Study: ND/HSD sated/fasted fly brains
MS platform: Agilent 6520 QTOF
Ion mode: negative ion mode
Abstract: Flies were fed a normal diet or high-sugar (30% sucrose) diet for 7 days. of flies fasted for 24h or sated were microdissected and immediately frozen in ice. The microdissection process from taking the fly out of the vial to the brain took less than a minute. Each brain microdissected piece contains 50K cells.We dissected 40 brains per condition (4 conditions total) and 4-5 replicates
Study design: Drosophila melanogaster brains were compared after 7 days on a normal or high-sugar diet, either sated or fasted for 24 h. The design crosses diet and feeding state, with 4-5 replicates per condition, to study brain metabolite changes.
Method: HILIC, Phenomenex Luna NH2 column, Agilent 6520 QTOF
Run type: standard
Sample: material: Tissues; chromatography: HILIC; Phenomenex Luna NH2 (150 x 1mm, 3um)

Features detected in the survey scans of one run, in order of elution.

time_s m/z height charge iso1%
1411 413.875 8.1e2 - -
1411 440.871 5.4e2 - -
1411 235.925 5.2e2 - -
1413 295.891 6.0e2 - -
1414 612.788 8.9e2 - -
1414 285.102 5.5e2 - -
1416 257.923 9.4e2 - -
1416 595.776 6.8e2 - -
1416 416.875 6.1e2 - -
1417 150.943 9.2e2 - -
1417 508.813 5.8e2 - -
1417 348.859 5.8e2 - -
1417 313.899 5.1e2 - -
1418 233.060 6.3e2 - -
1418 314.901 5.8e2 - -
1418 440.878 5.6e2 - -
1419 415.869 8.1e2 - -
1419 175.956 5.5e2 - -
1420 176.046 1.1e3 - -
1421 431.834 1.2e3 - -
1421 408.880 5.8e2 - -
1422 253.020 8.5e2 - -
1422 141.018 5.5e2 - -
1423 287.912 1.2e3 - -
1423 138.936 1.1e3 - -
1423 271.880 6.2e2 - -
1423 579.812 6.1e2 1 52
1423 345.014 6.0e2 - -
1424 255.232 1.0e3 - -
1424 260.920 6.3e2 - -
1424 143.109 5.2e2 - -
1425 150.939 8.6e2 - -
1425 271.883 5.9e2 - -
1426 212.915 1.1e3 - -
1426 424.562 7.4e2 - -
1427 440.872 7.0e2 - -
1427 165.135 6.7e2 - -
1427 395.547 5.8e2 - -
1428 194.936 1.1e3 - -
1428 477.840 7.9e2 - -
1428 295.891 6.5e2 - -
1428 1031.982 5.4e2 - -
1429 554.815 6.9e2 - -
1429 276.881 6.6e2 - -
1429 249.022 4.9e2 - -
1430 345.008 8.2e2 - -
1430 630.782 7.4e2 - -
1430 408.824 5.5e2 - -
1430 171.139 5.4e2 - -
1430 235.919 5.1e2 - -
1433 257.926 8.5e2 - -
1433 283.264 8.0e2 - -
1433 152.932 5.7e2 - -
1433 983.983 5.2e2 - -
1434 458.831 1.1e3 - -
1434 537.807 6.3e2 - -
1434 672.752 6.1e2 - -
1434 516.796 5.3e2 - -
1435 463.998 9.5e2 - -
1435 259.920 9.1e2 - -
1435 388.545 8.3e2 - -
1436 541.997 7.8e2 - -
1436 656.793 7.7e2 - -
1436 416.869 7.6e2 - -
1436 177.043 7.0e2 - -
1436 440.874 6.9e2 - -
1436 673.063 6.1e2 - -
1436 530.024 5.4e2 - -
1436 355.856 5.2e2 - -
1437 518.848 1.1e3 - -
1437 612.786 9.5e2 1 60
1437 212.912 9.0e2 - -
1437 517.851 6.7e2 - -
1437 519.844 5.9e2 - -
1437 501.984 5.4e2 - -
1438 343.995 1.2e3 - -
1438 521.010 1.2e3 - -
1438 578.817 1.1e3 1 53
1438 533.812 1.1e3 - -
1438 390.866 1.1e3 - -
1438 612.784 1.1e3 1 54
1438 157.123 1.0e3 - -
1438 744.084 1.0e3 - -
1438 413.871 9.4e2 - -
1438 94.983 8.0e2 - -
1438 318.890 7.9e2 - -
1438 208.071 7.5e2 - -
1438 455.835 7.4e2 - -
1438 408.013 6.6e2 - -
1438 423.533 6.2e2 - -
1438 777.115 5.5e2 - -
1438 461.059 5.2e2 - -
1439 252.924 1.2e3 - -
1439 388.057 1.1e3 - -
1439 520.521 1.1e3 - -
1439 502.513 9.0e2 - -
1439 336.028 7.2e2 - -
1439 399.862 6.4e2 - -
1439 184.988 5.6e2 - -
1439 577.820 5.6e2 - -
1440 541.501 9.1e2 - -
1440 473.031 8.9e2 - -
1440 473.527 6.9e2 - -
1440 372.970 6.4e2 - -
1440 593.776 6.3e2 - -
1440 399.099 5.1e2 - -
1441 550.504 1.2e3 2 53
1441 529.531 1.0e3 2 69
1441 416.877 8.3e2 - -
1441 255.231 8.2e2 - -
1441 382.551 8.0e2 - -
1441 509.516 7.6e2 - -
1441 352.991 6.0e2 - -
1441 450.836 5.8e2 - -
1441 193.054 5.8e2 - -
1441 548.508 4.9e2 - -
1442 157.125 1.2e3 - -
1442 728.150 8.9e2 - -
1442 285.099 8.2e2 - -
1442 362.050 6.5e2 - -
1442 554.820 6.2e2 - -
1442 551.511 5.0e2 - -
1443 330.902 1.2e3 - -
1443 490.540 1.2e3 - -
1443 270.930 9.1e2 - -
1443 968.002 7.5e2 - -
1443 638.783 7.2e2 - -
1443 833.069 5.8e2 - -
1443 346.057 5.8e2 - -
1443 654.745 5.1e2 - -
1444 521.990 1.2e3 - -
1444 628.745 9.2e2 - -
1444 455.835 8.6e2 - -
1444 613.787 6.7e2 - -
1444 440.871 6.6e2 - -
1445 553.816 8.6e2 - -
1445 138.938 7.9e2 - -
1445 312.979 7.4e2 - -
1445 580.811 6.0e2 - -
1446 287.909 7.7e2 - -
1446 461.524 7.4e2 - -
1446 690.759 5.5e2 - -
1446 306.074 5.2e2 - -
1447 521.982 1.1e3 - -
1447 94.980 7.7e2 - -
1447 150.942 7.3e2 - -
1448 143.108 5.3e2 - -
1449 253.020 9.6e2 - -
1450 257.923 9.5e2 - -
1451 371.537 7.9e2 - -
1451 744.082 7.7e2 - -
1451 259.923 7.0e2 - -
1451 177.040 6.1e2 - -
1451 260.916 5.5e2 - -
1452 176.047 1.0e3 - -
1452 477.836 5.8e2 - -
1455 551.773 6.7e2 - -
1455 312.983 5.8e2 - -
1455 271.879 5.0e2 - -
1456 212.915 1.1e3 - -
1456 330.903 9.2e2 - -
1456 275.881 8.1e2 - -
1457 330.899 9.2e2 - -
1457 171.138 6.3e2 - -
1457 271.882 5.3e2 - -
1458 272.880 9.9e2 - -
1459 257.927 9.8e2 - -
1459 295.892 6.0e2 - -
1459 408.873 5.6e2 - -
1460 348.859 6.4e2 - -
1460 289.909 5.2e2 - -
1461 1062.017 5.8e2 - -
1461 174.058 5.7e2 - -
1461 673.744 5.2e2 - -
1462 330.848 8.0e2 - -
1464 312.983 7.0e2 - -
1464 766.102 5.3e2 - -
1466 354.858 1.2e3 - -
1466 255.234 8.1e2 - -
1466 295.887 5.5e2 - -
1467 168.964 6.5e2 - -
1468 314.897 6.1e2 - -
1468 338.985 5.8e2 - -
1468 193.051 5.3e2 - -
1469 275.019 8.8e2 - -
1469 508.809 5.2e2 - -
1470 212.918 7.4e2 - -
1470 416.870 6.9e2 - -
1470 318.892 5.4e2 - -
1470 516.799 5.0e2 - -
1471 630.778 5.9e2 - -
1471 152.933 5.4e2 - -
1472 984.001 9.5e2 - -
1472 365.888 5.3e2 - -
1473 150.942 8.5e2 - -
1473 276.877 7.8e2 - -
1473 283.268 6.0e2 - -
1473 442.863 5.8e2 - -
1473 521.987 5.1e2 - -
1474 413.828 1.1e3 - -
1475 177.038 5.3e2 - -
1476 374.857 7.7e2 - -
1476 314.893 6.5e2 - -
1477 353.860 1.2e3 - -
1477 275.016 1.1e3 - -
1478 197.041 1.0e3 - -
1478 295.890 6.6e2 - -
1478 983.991 6.2e2 - -
1479 318.889 7.7e2 - -
1479 416.877 5.9e2 - -
1479 614.778 5.6e2 - -
1479 500.837 5.0e2 - -
1480 194.936 1.0e3 - -
1480 252.922 5.6e2 - -
1482 212.913 8.4e2 - -
1482 708.775 5.4e2 - -
1483 551.787 6.4e2 - -
1483 1015.983 6.2e2 - -
1483 706.995 5.9e2 - -
1483 807.991 5.9e2 - -
1484 116.963 7.9e2 - -
1484 275.883 7.5e2 - -
1484 508.813 6.1e2 - -
1485 330.901 6.9e2 - -
1485 235.920 5.6e2 - -
1486 595.770 5.7e2 - -
1486 399.860 5.1e2 - -
1487 373.864 5.5e2 - -
1488 314.898 5.7e2 - -
1489 348.859 5.8e2 - -
1489 390.867 5.4e2 - -
1490 390.859 7.0e2 - -
1490 209.937 5.2e2 - -
1490 177.037 4.9e2 - -
1492 150.938 8.0e2 - -
1492 508.809 6.3e2 - -
1492 252.925 5.9e2 - -
1493 374.860 6.1e2 - -
1494 255.233 7.9e2 - -
1494 235.921 6.6e2 - -
1494 630.791 5.6e2 - -
1494 193.052 5.5e2 - -
1494 403.559 5.5e2 - -
1494 596.790 5.1e2 - -
1495 518.851 8.6e2 - -
1495 285.098 6.7e2 - -
1495 176.944 5.4e2 - -
1496 212.915 9.6e2 - -
1496 672.752 6.8e2 1 64
1496 638.778 5.0e2 - -
1497 272.883 1.2e3 - -
1497 253.020 8.5e2 - -
1497 94.981 5.5e2 - -
1499 194.904 1.2e3 - -
1499 348.861 5.9e2 - -
1500 500.839 5.2e2 - -
1500 141.016 5.0e2 - -
1501 275.881 6.0e2 - -
1502 318.889 8.8e2 - -
1503 287.911 8.9e2 - -
1504 691.980 6.7e2 - -
1504 399.863 5.8e2 - -
1504 520.843 5.0e2 - -
1504 289.912 4.9e2 - -
1505 272.880 9.7e2 - -
1505 596.787 6.1e2 - -
1506 374.854 6.5e2 - -
1506 176.936 6.0e2 - -
1506 152.933 5.8e2 - -
1507 579.816 5.4e2 - -
1507 350.854 5.2e2 - -
1508 194.907 1.1e3 - -
1508 150.944 5.5e2 - -
1509 175.958 7.2e2 - -
1509 235.925 6.0e2 - -
1510 492.799 1.0e3 - -
1511 312.985 8.6e2 - -
1511 331.000 5.0e2 - -
1512 956.980 7.9e2 - -
1512 338.987 6.3e2 - -
1513 577.818 6.3e2 - -
1513 983.993 6.2e2 - -
1513 638.781 5.5e2 - -
1513 260.921 5.2e2 - -
1514 330.851 7.5e2 - -
1514 551.770 7.5e2 - -
1515 165.136 6.0e2 - -
1515 339.896 5.5e2 - -
1516 630.783 5.7e2 - -
1517 442.868 9.2e2 - -
1517 458.830 8.7e2 - -
1518 248.971 5.4e2 - -
1518 168.961 5.3e2 - -
1519 508.815 4.9e2 - -
1522 196.906 1.1e3 - -
1522 416.872 7.2e2 - -
1522 614.780 5.3e2 - -
1523 283.265 5.9e2 - -
1524 1034.992 8.7e2 - -
1524 458.829 7.3e2 - -
1524 656.787 6.5e2 - -
1524 350.856 6.0e2 - -
1524 365.889 5.5e2 - -
1525 408.823 5.4e2 - -
1525 807.983 5.3e2 - -
1525 155.095 5.2e2 - -
1526 413.873 8.2e2 - -
1526 318.889 7.0e2 - -
1527 257.925 1.1e3 - -
1527 612.786 1.0e3 - -
1528 276.879 8.2e2 - -
1528 553.814 8.1e2 - -
1528 596.779 6.5e2 - -
1528 440.877 5.9e2 - -
1528 167.027 5.6e2 - -
1528 551.791 5.2e2 - -
1529 272.886 1.0e3 - -
1530 197.041 8.8e2 - -
1530 442.863 8.0e2 - -
1530 94.983 5.4e2 - -
1530 521.983 5.2e2 - -
1530 355.857 5.0e2 - -
1531 194.937 1.2e3 - -
1531 287.913 1.2e3 - -
1531 275.016 1.1e3 - -
1531 415.878 7.6e2 - -
1532 295.891 7.0e2 - -
1533 259.924 9.1e2 - -
1533 143.108 5.1e2 - -
1534 114.927 1.0e3 - -
1534 492.803 9.3e2 - -
1534 482.959 8.3e2 - -
1534 233.060 6.2e2 - -
1534 508.810 6.1e2 - -
1535 365.890 5.5e2 - -
1536 285.049 1.0e3 - -
1536 287.911 9.2e2 - -
1536 415.872 7.3e2 - -
1536 289.908 5.5e2 - -
1536 260.920 5.1e2 - -
1537 551.779 7.5e2 - -
1537 313.897 5.1e2 - -
1538 390.865 6.9e2 - -
1538 596.772 5.6e2 - -
1539 442.863 8.5e2 - -
1539 426.024 5.6e2 - -
1540 168.963 7.0e2 - -
1541 330.847 8.7e2 - -
1541 881.027 6.1e2 - -
1542 330.898 8.2e2 - -
1542 613.785 7.4e2 - -
1542 350.855 5.6e2 - -
1542 171.138 5.2e2 - -
1544 508.803 4.9e2 - -
1545 457.828 9.2e2 - -
1545 314.895 6.3e2 - -
1545 352.994 5.5e2 - -
1545 248.869 5.0e2 - -
1546 177.042 5.3e2 - -
1546 494.938 5.2e2 - -
1547 596.783 6.1e2 - -
1547 174.059 5.3e2 - -
1547 165.134 5.2e2 - -
1547 209.936 5.0e2 - -
1549 374.855 6.5e2 - -
1550 114.927 1.0e3 - -
1550 373.864 6.7e2 - -
1551 983.996 9.6e2 - -
1552 272.880 1.2e3 - -
1553 260.921 5.3e2 - -
1553 193.054 5.0e2 - -
1554 233.059 6.5e2 - -
1554 365.885 6.2e2 - -
1554 537.806 6.0e2 - -
1554 408.873 5.7e2 - -
1554 209.065 4.9e2 - -
1555 553.818 6.7e2 - -
1555 235.920 5.8e2 - -
1556 259.920 7.8e2 - -
1557 255.233 1.0e3 - -
1557 350.852 5.3e2 - -
1558 276.877 5.9e2 - -
1558 390.965 5.0e2 - -
1559 508.806 4.9e2 - -
1560 330.850 8.9e2 - -
1560 612.781 8.5e2 - -
1560 150.942 8.3e2 - -
1561 390.863 7.8e2 - -
1561 596.778 5.8e2 - -
1561 345.015 5.2e2 - -
1561 249.026 5.0e2 - -
1562 208.070 8.9e2 - -
1562 276.878 6.2e2 - -
1562 553.808 5.7e2 - -
1562 399.864 4.9e2 - -
1563 968.001 8.6e2 - -
1563 672.751 7.4e2 - -
1563 271.882 6.8e2 - -
1564 415.870 8.1e2 - -
1564 296.882 6.4e2 - -
